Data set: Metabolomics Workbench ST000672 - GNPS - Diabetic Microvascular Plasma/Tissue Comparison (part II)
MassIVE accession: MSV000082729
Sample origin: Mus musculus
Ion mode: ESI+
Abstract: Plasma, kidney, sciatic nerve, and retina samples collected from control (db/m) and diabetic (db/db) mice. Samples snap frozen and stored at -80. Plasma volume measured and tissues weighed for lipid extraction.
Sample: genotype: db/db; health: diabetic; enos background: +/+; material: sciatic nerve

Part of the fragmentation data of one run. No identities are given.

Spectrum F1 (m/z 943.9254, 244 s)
59.0631 13
767.2816 6
807.3093 4
885.3605 100
886.3694 41
887.3695 5
902.4087 4
903.3886 8
904.3350 6
904.8456 9
905.3428 30
905.8437 10
941.3931 3
943.9319 6

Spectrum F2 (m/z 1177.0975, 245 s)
767.2855 2
885.3647 100
886.3650 78
887.3697 8
902.3896 18
902.8928 5
903.3949 14
904.3951 2
1177.1001 5

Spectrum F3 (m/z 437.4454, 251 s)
88.1124 23
100.1096 8
113.1374 13
149.0236 77
150.0264 28
167.0323 16
250.2197 10
278.2095 7
280.1661 8
338.3555 8
377.2741 9
391.2867 11
392.2916 100
437.4456 58

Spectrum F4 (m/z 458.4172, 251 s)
88.1133 100
132.1373 7
150.1332 2
173.0392 10
174.0440 27
285.1775 27
397.2906 8
398.2908 75
398.3202 24
423.0481 8
458.4114 87

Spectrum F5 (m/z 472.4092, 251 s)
102.1318 29
315.1839 36
351.2589 62
352.2516 83
352.2739 10
353.2523 15
412.2805 11
412.3022 33
413.2383 28
413.2660 75
414.2670 100
414.2817 39
457.2928 45
472.4144 59

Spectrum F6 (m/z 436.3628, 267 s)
71.0891 3
98.9762 4
149.0224 38
167.0331 8
261.1455 4
279.1585 8
372.2537 5
374.2704 12
376.2856 100
391.2848 53
394.3073 3

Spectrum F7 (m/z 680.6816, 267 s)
343.3477 100
491.3853 2
663.4531 5
680.6912 12

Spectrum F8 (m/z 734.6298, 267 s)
155.0336 2
173.0420 5
184.0722 10
285.1649 11
396.3972 2
397.2910 100
415.3038 5

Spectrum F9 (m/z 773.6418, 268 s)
376.2869 13
436.3078 100
773.6374 65

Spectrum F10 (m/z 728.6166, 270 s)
113.1324 3
149.0231 36
167.0330 10
261.1492 4
279.1585 12
339.2924 2
390.2743 2
391.2827 100
728.6061 7

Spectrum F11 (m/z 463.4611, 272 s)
58.0697 1
88.1163 1
165.9783 1
324.3320 1
390.3713 11
403.2916 2
403.3633 3
428.2402 4
428.2571 8
445.3692 3
446.2626 2
446.4185 1
446.4401 5
463.4603 100

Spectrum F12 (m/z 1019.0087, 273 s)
343.3457 5
344.3503 100
680.6780 3
681.6772 98
1018.9985 9
